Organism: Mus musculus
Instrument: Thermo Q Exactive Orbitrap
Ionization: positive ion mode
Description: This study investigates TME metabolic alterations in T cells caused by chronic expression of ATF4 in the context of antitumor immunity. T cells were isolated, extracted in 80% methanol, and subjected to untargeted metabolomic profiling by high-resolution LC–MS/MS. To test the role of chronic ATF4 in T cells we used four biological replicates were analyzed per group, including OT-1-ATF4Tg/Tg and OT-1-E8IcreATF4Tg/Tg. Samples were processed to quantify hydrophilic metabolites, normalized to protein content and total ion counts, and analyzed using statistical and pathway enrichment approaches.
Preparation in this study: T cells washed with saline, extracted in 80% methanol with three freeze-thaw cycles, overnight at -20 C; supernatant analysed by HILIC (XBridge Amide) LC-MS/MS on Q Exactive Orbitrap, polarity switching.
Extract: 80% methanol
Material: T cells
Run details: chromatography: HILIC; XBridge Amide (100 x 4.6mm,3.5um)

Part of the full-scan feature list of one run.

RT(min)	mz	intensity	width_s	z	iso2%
9.35	146.019	1.6e5	48	-	-
9.35	202.969	1.5e5	46	-	-
9.35	310.112	5.8e4	20	-	-
9.35	96.928	2.5e4	37	-	-
9.35	172.851	2.3e4	22	-	-
9.35	184.045	2.1e4	43	-	-
9.38	132.097	3.9e5	46	-	-
9.38	104.110	1.1e5	24	-	-
9.38	175.131	2.6e4	36	-	-
9.38	82.945	2.1e4	27	-	-
9.38	104.100	2.0e4	20	-	-
9.41	104.095	4.1e4	29	-	-
9.41	65.019	3.2e4	107	-	-
9.44	104.120	2.5e4	9	-	-
9.44	229.191	2.2e4	9	-	-
9.44	140.070	1.8e4	32	-	-
9.47	137.065	2.3e4	20	-	-
9.50	269.107	2.4e4	49	-	-
9.50	218.138	2.0e4	41	-	-
9.52	128.071	3.5e5	167	-	-
9.52	89.071	2.0e5	183	-	-
9.52	139.098	1.1e5	14	-	-
9.52	139.086	7.9e4	205	-	-
9.52	479.358	7.8e4	8	-	-
9.52	103.123	6.0e4	66	-	-
9.52	227.923	4.6e4	19	-	-
9.52	243.897	3.6e4	19	-	-
9.52	185.938	3.4e4	17	-	-
9.52	193.133	3.1e4	133	-	-
9.52	220.133	2.9e4	48	-	-
9.52	111.026	2.8e4	9	-	-
9.52	393.172	2.7e4	12	-	-
9.52	193.097	2.7e4	29	-	-
9.52	178.134	2.7e4	53	-	-
9.52	239.138	2.3e4	12	-	-
9.52	195.149	2.1e4	10	-	-
9.52	124.076	2.0e4	12	-	-
9.55	214.191	2.2e5	17	1	-
9.55	133.108	9.8e4	12	-	-
9.55	145.134	9.2e4	287	-	-
9.55	152.118	3.7e4	46	-	-
9.55	122.063	3.6e4	113	-	-
9.55	212.139	2.4e4	37	-	-
9.55	229.920	2.0e4	10	-	-
9.58	259.238	9.4e4	20	-	-
9.58	170.092	6.8e4	14	-	-
9.61	247.140	1.9e5	14	-	-
9.61	350.101	1.1e5	17	-	-
9.61	132.061	5.3e4	15	-	-
9.61	218.175	2.8e4	15	-	-
9.61	270.217	2.6e4	12	-	-
9.61	142.122	2.2e4	17	-	-
9.61	189.179	1.9e4	12	-	-
9.64	110.096	2.4e4	14	-	-
9.67	92.016	9.8e4	19	-	-
9.67	153.991	7.4e4	19	-	-
9.67	300.966	4.8e4	14	-	-
9.67	134.070	4.0e4	27	-	-
9.67	149.993	3.3e4	20	-	-
9.67	380.147	3.3e4	17	-	-
9.67	284.992	3.0e4	9	-	-
9.67	134.019	3.0e4	19	-	-
9.67	118.093	2.6e4	48	-	-
9.69	273.217	1.1e5	20	-	-
9.69	127.123	8.6e4	181	-	-
9.69	169.965	8.6e4	20	-	-
9.69	132.062	8.2e4	14	-	-
9.69	146.171	6.4e4	36	-	-
9.69	132.126	6.2e4	9	-	-
9.69	241.154	6.2e4	49	-	-
9.69	166.080	5.2e4	7	-	-
9.69	166.093	4.8e4	19	-	-
9.69	208.133	4.0e4	39	-	-
9.69	263.010	3.8e4	15	-	-
9.69	278.984	3.2e4	15	-	-
9.69	149.071	3.2e4	264	-	-
9.69	234.133	3.0e4	20	-	-
9.69	103.087	2.6e4	12	-	-
9.69	316.940	2.6e4	15	-	-
9.69	342.180	2.6e4	65	-	-
9.69	137.046	2.4e4	61	-	-
9.69	111.026	2.2e4	7	-	-
9.69	148.172	2.2e4	14	-	-
9.69	239.223	2.0e4	20	-	-
9.72	153.138	2.6e4	85	-	-
9.72	99.092	2.1e4	10	-	-
9.72	195.149	1.9e4	14	-	-
9.75	146.159	5.1e4	29	-	-
9.78	60.056	2.1e5	24	-	-
9.78	118.082	8.7e4	59	-	-
9.78	132.137	2.1e4	17	-	-
9.81	282.119	1.8e5	8	-	-
9.81	313.248	1.6e5	15	1	-
9.81	170.117	5.2e4	36	-	-
9.81	146.159	5.0e4	22	-	-
9.81	193.008	3.2e4	14	-	-
9.81	118.101	2.1e4	17	-	-
9.81	140.107	2.1e4	31	-	-
9.84	257.185	5.2e5	12	1	-
9.84	203.223	2.8e5	29	1	-
9.84	393.285	2.1e5	20	-	-
9.84	170.032	1.7e5	15	-	-
9.84	133.073	1.3e5	19	-	-
9.84	204.123	1.1e5	25	-	-
9.84	349.117	1.0e5	19	-	-
9.84	154.058	9.9e4	17	-	-
9.84	187.107	8.4e4	29	-	-
9.84	233.077	5.6e4	19	-	-
9.84	666.130	4.8e4	17	-	-
9.84	322.106	4.7e4	17	-	-
9.84	786.162	4.4e4	12	-	-
9.84	110.060	4.2e4	276	-	-
9.84	146.170	4.2e4	29	-	-
9.84	190.130	3.1e4	14	-	-
9.84	376.258	3.0e4	24	-	-
9.84	254.160	2.9e4	12	-	-
9.84	396.413	2.9e4	67	-	-
9.84	435.315	2.7e4	24	-	-
9.84	176.029	2.6e4	15	-	-
9.84	228.142	2.4e4	34	-	-
9.84	156.149	2.2e4	19	-	-
9.84	183.124	2.0e4	12	-	-
9.86	132.081	1.2e5	19	-	-
9.86	442.381	1.0e5	14	2	-
9.86	156.102	9.6e4	25	-	-
9.86	449.390	7.6e4	10	2	-
9.86	165.160	4.5e4	13	-	-
9.86	116.107	3.7e4	89	-	-
9.86	263.087	3.4e4	14	-	-
9.86	288.195	3.2e4	22	-	-
9.86	308.217	3.0e4	83	-	-
9.86	135.084	2.9e4	152	-	-
9.86	245.233	2.8e4	24	-	-
9.86	257.233	2.6e4	20	-	-
9.86	184.181	2.1e4	25	-	-
9.86	271.165	2.0e4	13	-	-
9.86	132.150	2.0e4	15	-	-
9.89	74.096	5.7e5	58	-	-
9.89	132.126	5.9e4	12	-	-
9.89	315.227	2.1e4	17	-	-
9.92	132.084	7.6e4	34	-	-
9.92	255.064	6.0e4	17	-	-
9.92	162.118	4.7e4	13	-	-
9.92	207.145	4.3e4	7	-	-
9.92	166.093	3.5e4	12	-	-
9.92	217.104	3.0e4	52	-	-
9.92	192.102	2.2e4	17	-	-
9.92	177.087	2.2e4	12	-	-
9.92	215.175	2.1e4	19	-	-
9.92	201.168	2.1e4	35	-	-
9.95	244.094	4.2e4	22	-	-
9.95	290.881	2.9e4	12	-	-
9.95	266.208	2.6e4	13	-	-
9.98	194.966	4.1e5	17	-	-
9.98	178.992	2.5e5	17	-	-
9.98	210.940	1.7e5	17	-	-
9.98	350.969	1.2e5	12	-	-
9.98	259.201	1.1e5	19	-	-
9.98	388.925	9.1e4	12	-	-
9.98	366.943	8.6e4	8	-	-
9.98	232.922	6.6e4	12	-	-
9.98	372.951	5.5e4	12	-	-
9.98	334.995	4.7e4	12	-	-
9.98	404.899	4.3e4	12	-	-
9.98	76.078	3.9e4	12	-	-
9.98	178.086	3.8e4	19	-	-
9.98	196.965	3.7e4	10	-	-
9.98	162.103	3.6e4	17	-	-
9.98	175.131	3.1e4	40	-	-
9.98	251.150	2.9e4	150	-	-
9.98	212.938	2.1e4	12	-	-
9.98	201.087	2.1e4	19	-	-
9.98	168.092	2.1e4	12	-	-
10.00	118.061	1.7e5	18	-	-
10.00	176.092	8.6e4	47	-	-
10.00	98.058	8.2e4	15	-	-
10.00	326.107	6.7e4	20	-	-
10.00	216.948	5.7e4	15	-	-
10.00	180.159	4.6e4	188	-	-
10.00	132.142	3.9e4	134	-	-
10.00	252.925	3.7e4	12	-	-
10.00	220.118	3.6e4	34	-	-
10.00	272.150	3.3e4	84	-	-
10.00	268.899	2.8e4	12	-	-
10.00	112.076	2.2e4	12	-	-
10.00	239.138	2.2e4	15	-	-
10.03	451.327	8.6e4	18	-	-
10.03	176.139	7.8e4	44	-	-
10.03	134.129	5.5e4	15	-	-
10.03	76.073	5.3e4	13	-	-
10.03	200.139	5.0e4	13	-	-
10.03	198.123	3.1e4	90	-	-
10.03	251.186	2.9e4	12	-	-
10.03	77.073	2.8e4	7	-	-
10.03	180.003	2.6e4	13	-	-
10.03	160.133	2.2e4	20	-	-
10.03	140.070	1.9e4	29	-	-
10.03	130.123	1.9e4	12	-	-
10.06	114.032	1.2e5	17	-	-
10.06	133.107	1.0e5	24	-	-
10.06	230.186	3.8e4	22	-	-
10.06	246.217	3.3e4	20	-	-
10.06	158.922	2.8e4	13	-	-
10.06	222.123	2.4e4	71	-	-
10.09	76.078	4.3e4	12	-	-
10.09	146.160	2.6e4	12	-	-
10.12	251.069	4.7e4	19	-	-
10.12	154.061	2.2e4	10	-	-
10.14	193.154	1.1e5	18	-	-
10.14	245.186	7.6e4	20	-	-
10.14	147.089	7.1e4	15	-	-
10.14	252.144	6.2e4	17	-	-
10.14	394.288	5.2e4	88	-	-
10.14	90.052	5.1e4	34	-	-
10.14	287.196	4.9e4	28	-	-
10.14	206.102	4.2e4	24	-	-
10.14	297.217	3.8e4	20	-	-
10.14	254.160	2.4e4	20	-	-
10.17	217.129	1.2e5	12	-	-
10.17	173.092	1.1e5	37	-	-
10.17	84.044	1.0e5	7	-	-
10.17	176.103	5.1e4	18	-	-
10.17	175.119	3.9e4	27	-	-
10.17	422.105	3.5e4	10	-	-
10.20	156.077	4.4e5	15	1	-
10.20	132.097	4.1e5	63	-	-
10.20	213.123	3.6e5	25	1	-
10.20	118.082	9.3e4	27	-	-
10.20	161.128	7.9e4	22	-	-
10.20	308.072	7.5e4	17	-	-
10.20	653.129	6.3e4	15	-	-
10.20	405.984	3.5e4	22	-	-
10.20	75.100	2.7e4	85	-	-
10.20	102.066	2.3e4	20	-	-
10.20	245.149	1.9e4	15	-	-
10.23	148.054	1.8e5	10	-	-
10.23	90.052	7.4e4	18	-	-
10.23	145.097	5.8e4	266	-	-
10.23	72.044	4.2e4	20	-	-
10.23	308.076	4.1e4	15	-	-
10.23	273.180	3.6e4	57	-	-
10.26	236.149	1.9e5	25	-	-
10.26	637.155	1.1e5	17	1	-
10.26	301.212	6.3e4	18	-	-
10.26	308.105	6.1e4	17	-	-
10.26	109.076	5.7e4	320	-	-
10.26	339.077	5.5e4	17	-	-
10.26	148.052	5.1e4	17	-	-
10.26	345.187	4.5e4	10	-	-
10.26	256.175	3.5e4	149	-	-
10.26	186.016	3.0e4	12	-	-
10.26	191.102	2.9e4	32	-	-
10.26	239.223	2.6e4	15	-	-
10.26	308.114	2.5e4	12	-	-
10.26	196.097	2.4e4	15	-	-
10.26	194.092	2.3e4	10	-	-
10.28	89.107	2.4e5	98	-	-
10.28	164.128	1.4e5	17	-	-
10.28	368.028	1.3e5	23	-	-
10.28	352.054	1.2e5	22	-	-
10.28	132.119	8.5e4	13	-	-
10.28	155.081	7.4e4	348	-	-
10.28	515.081	6.5e4	15	-	-
10.28	231.143	6.3e4	140	-	-
10.28	308.109	6.2e4	20	-	-
10.28	384.002	5.9e4	20	-	-
10.28	90.058	5.8e4	23	-	-
10.28	675.110	4.9e4	13	-	-
10.28	231.124	4.5e4	66	-	-
10.28	659.137	4.3e4	15	-	-
10.28	243.170	4.2e4	20	-	-
10.28	390.010	4.2e4	27	-	-
10.28	204.009	3.6e4	12	-	-
10.28	170.129	3.4e4	86	-	-
10.28	160.108	3.3e4	12	-	-
10.28	204.159	3.3e4	13	-	-
10.28	188.092	3.1e4	81	-	-
10.28	91.052	2.6e4	25	-	-
10.28	118.101	2.4e4	7	-	-
10.28	195.149	2.4e4	20	-	-
10.31	131.118	4.0e5	27	-	-
10.31	299.232	1.3e5	18	-	-
10.31	131.081	1.3e5	78	-	-
10.31	117.066	1.2e5	23	-	-
10.31	159.168	9.6e4	113	-	-
10.31	231.097	8.0e4	23	-	-
10.31	120.102	6.5e4	30	-	-
10.31	152.047	5.4e4	45	-	-
10.31	168.123	5.0e4	127	-	-
10.31	226.155	4.9e4	188	-	-
10.31	179.048	3.8e4	13	-	-
10.31	499.108	3.7e4	17	-	-
10.31	216.097	2.7e4	30	-	-
10.31	393.172	2.7e4	10	-	-
10.31	142.122	2.6e4	64	-	-
10.31	105.070	2.6e4	62	-	-
10.31	154.061	2.4e4	59	-	-
10.31	180.113	2.3e4	100	-	-
10.31	205.118	2.2e4	13	-	-
10.31	77.021	2.0e4	10	-	-
10.34	173.128	4.0e5	32	1	-
10.34	132.097	4.0e5	45	-	-
10.34	615.173	1.6e5	17	1	-
10.34	118.082	9.7e4	42	-	-
10.34	203.114	7.1e4	20	-	-
10.34	189.087	3.3e4	13	-	-
10.34	129.074	3.1e4	132	-	-
10.34	190.126	2.5e4	35	-	-
10.34	386.848	2.1e4	27	-	-
10.37	148.054	2.1e5	18	-	-
10.37	166.053	1.4e5	23	-	-
10.37	148.068	8.2e4	12	-	-
10.37	184.108	7.3e4	62	-	-
10.37	208.108	4.8e4	103	-	-
10.37	185.032	4.0e4	18	-	-
10.37	167.048	2.2e4	54	-	-
10.39	171.076	2.7e5	20	-	-
10.39	102.055	2.1e5	35	-	-
10.39	84.044	1.8e5	15	-	-
10.39	149.057	8.1e4	18	-	-
10.39	355.051	6.5e4	17	-	-
10.39	203.102	4.9e4	17	-	-
10.39	222.112	4.7e4	89	-	-
10.39	245.113	4.0e4	39	-	-
10.39	230.078	3.7e4	15	-	-
10.39	436.138	3.6e4	13	-	-
10.39	375.198	3.4e4	20	-	-
10.39	168.077	3.4e4	118	-	-
10.39	103.087	3.1e4	57	-	-
10.39	200.128	3.0e4	139	-	-
10.39	289.186	2.9e4	120	-	-
10.39	361.059	2.7e4	13	-	-
10.39	218.138	2.2e4	20	-	-
10.39	184.045	2.2e4	17	-	-
10.39	168.092	2.1e4	15	-	-
10.42	86.060	1.8e5	23	-	-
10.42	207.998	1.7e5	20	-	-
10.42	192.024	1.4e5	20	-	-
10.42	87.044	1.3e5	18	-	-
10.42	223.972	6.3e4	17	-	-
10.42	145.108	5.8e4	13	-	-
10.42	377.032	5.5e4	17	-	-
10.42	393.006	4.1e4	17	-	-
10.48	230.140	4.9e5	106	-	-
10.48	225.207	9.9e4	100	-	-
10.48	151.096	6.0e4	284	-	-
10.48	768.119	5.5e4	13	-	-
10.48	137.071	5.1e4	74	-	-
10.48	228.195	4.2e4	86	-	-
10.48	431.387	4.1e4	47	-	-
10.48	188.139	3.7e4	271	-	-
10.48	247.166	2.6e4	100	-	-
10.48	153.138	2.5e4	61	-	-
10.48	215.175	2.4e4	25	-	-
10.48	140.070	2.3e4	25	-	-
10.48	201.160	2.2e4	52	-	-
10.51	188.201	3.8e4	127	-	-
10.51	180.077	3.8e4	66	-	-
10.51	183.149	2.6e4	81	-	-
10.51	143.118	2.6e4	47	-	-
10.51	210.100	2.2e4	15	-	-
10.51	123.100	2.1e4	13	-	-
10.51	62.982	2.0e4	13	-	-
10.51	75.063	1.9e4	17	-	-
10.53	132.085	9.5e4	40	-	-
10.56	193.982	1.1e5	17	-	-
10.56	620.015	4.2e4	10	-	-
10.56	236.988	3.0e4	13	-	-
10.56	80.948	3.0e4	18	-	-
10.56	144.982	2.7e4	66	-	-
10.56	180.102	2.7e4	15	-	-
10.56	106.068	2.1e4	25	-	-
10.56	181.108	1.9e4	15	-	-
10.59	280.091	4.7e5	20	1	-
10.59	434.312	1.3e5	29	1	-
10.59	178.122	1.1e5	111	-	-
10.59	163.133	1.1e5	374	-	-
10.59	125.090	9.7e4	135	-	-
10.59	94.065	4.2e4	440	-	-
10.59	257.222	4.2e4	17	-	-
10.59	190.097	3.7e4	105	-	-
10.59	316.162	3.0e4	15	-	-
10.59	583.063	2.8e4	8	-	-
10.59	175.131	2.8e4	25	-	-
10.59	183.124	2.2e4	8	-	-
10.59	186.112	2.2e4	13	-	-
10.62	190.144	4.5e4	15	-	-
10.62	75.100	2.9e4	54	-	-
10.62	183.061	2.3e4	49	-	-
10.62	150.013	2.3e4	10	-	-
10.62	257.124	2.1e4	8	-	-
10.65	132.097	3.3e5	25	-	-
10.68	561.081	1.3e5	17	1	-
10.68	582.060	1.1e5	15	-	-
10.68	385.128	8.2e4	17	-	-
10.68	139.086	8.0e4	94	-	-
10.68	215.118	7.8e4	337	-	-
10.68	598.034	7.3e4	17	-	-
10.68	178.009	7.2e4	19	-	-
10.68	133.054	5.6e4	19	-	-
